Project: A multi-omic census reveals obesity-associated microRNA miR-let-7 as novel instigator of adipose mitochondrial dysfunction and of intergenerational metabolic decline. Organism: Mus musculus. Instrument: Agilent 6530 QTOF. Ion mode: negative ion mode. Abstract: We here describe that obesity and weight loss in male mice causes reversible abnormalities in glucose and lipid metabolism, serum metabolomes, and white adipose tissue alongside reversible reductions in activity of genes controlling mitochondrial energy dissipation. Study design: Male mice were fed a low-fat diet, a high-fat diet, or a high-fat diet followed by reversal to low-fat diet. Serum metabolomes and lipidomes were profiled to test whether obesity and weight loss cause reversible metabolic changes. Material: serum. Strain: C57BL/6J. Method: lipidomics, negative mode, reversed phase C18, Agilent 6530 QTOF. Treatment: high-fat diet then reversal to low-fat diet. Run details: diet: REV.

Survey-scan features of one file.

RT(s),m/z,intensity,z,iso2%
408,760.567,1.3e3,1,-
408,646.553,1.2e3,-,-
408,499.170,2.1e3,1,-
408,297.081,1.3e3,-,-
408,912.670,1.3e3,-,-
408,454.117,1.1e3,-,-
409,666.601,2.6e3,1,-
409,309.175,2.3e3,-,-
409,174.003,1.4e3,-,-
409,269.246,1.6e3,-,-
409,780.609,1.5e3,-,-
409,311.168,1.4e3,-,-
410,285.181,2.4e3,-,-
410,455.012,1.7e3,-,-
410,908.652,1.6e3,-,-
410,430.156,1.3e3,-,-
410,813.584,1.2e3,-,-
410,240.977,1.1e3,-,-
410,638.572,2.6e3,1,-
410,696.592,1.9e3,-,-
410,423.142,1.3e3,-,-
411,113.072,2.5e3,-,-
411,766.574,1.7e3,-,-
411,652.547,1.4e3,-,-
411,376.101,2.1e3,-,-
411,812.581,1.8e3,-,-
412,477.391,1.6e3,1,-
412,421.155,2.2e3,-,-
412,309.177,2.2e3,-,-
412,353.205,1.9e3,-,-
412,956.663,1.9e3,-,-
412,225.007,1.8e3,-,-
412,623.571,1.7e3,1,-
412,150.999,1.5e3,-,-
412,456.995,1.5e3,-,-
412,101.018,1.4e3,-,-
412,365.034,1.2e3,-,-
413,695.535,3.0e3,-,-
413,696.602,2.5e3,1,-
413,856.681,1.5e3,-,-
413,750.582,1.4e3,1,56
413,796.653,1.1e3,-,-
413,447.032,1.1e3,-,-
414,160.975,1.3e3,-,-
414,876.659,2.0e3,1,-
414,861.677,1.6e3,-,-
414,636.592,1.5e3,1,-
414,397.227,1.1e3,-,-
414,240.098,1.1e3,-,-
415,580.395,2.6e3,-,-
415,362.979,1.1e3,-,-
416,581.395,1.4e3,-,-
417,321.001,1.5e3,-,-
417,906.665,1.5e3,1,-
417,138.020,1.4e3,-,-
417,359.000,1.3e3,-,-
417,288.014,1.3e3,-,-
418,841.634,2.7e3,-,-
418,664.587,2.2e3,1,28
418,203.029,1.4e3,-,-
418,862.633,1.4e3,-,-
418,941.687,3.2e3,-,-
418,940.649,1.8e3,-,-
418,223.140,1.8e3,-,-
418,785.003,1.3e3,-,-
419,910.660,2.9e3,1,-
419,946.657,2.0e3,1,-
419,1566.304,1.4e3,1,59
419,1076.837,1.3e3,1,-
419,900.656,2.7e3,1,-
419,1006.679,1.9e3,1,36
419,1023.696,1.4e3,1,-
419,906.674,1.4e3,1,-
420,956.699,1.5e3,-,-
420,914.603,1.1e3,1,-
420,882.662,2.2e3,1,-
421,850.654,1.6e3,1,55
421,197.052,1.5e3,-,-
421,287.994,1.3e3,-,-
422,1032.693,1.4e3,1,-
422,227.200,1.3e3,-,-
422,972.672,1.3e3,-,-
422,234.975,1.2e3,-,-
423,936.674,1.9e3,1,-
423,867.650,2.1e3,-,-
423,754.575,2.0e3,-,-
423,884.664,1.8e3,-,-
423,885.684,1.3e3,-,-
424,908.681,1.1e3,-,-
424,812.666,2.4e3,1,-
424,884.578,2.2e3,-,-
424,219.005,1.4e3,-,-
424,966.646,1.4e3,-,-
425,721.544,2.7e3,1,-
425,677.528,2.0e3,-,-
425,956.975,1.3e3,-,-
425,908.667,1.1e3,-,-
425,653.496,1.1e3,-,-
425,725.538,1.9e3,1,-
425,221.001,1.3e3,-,-
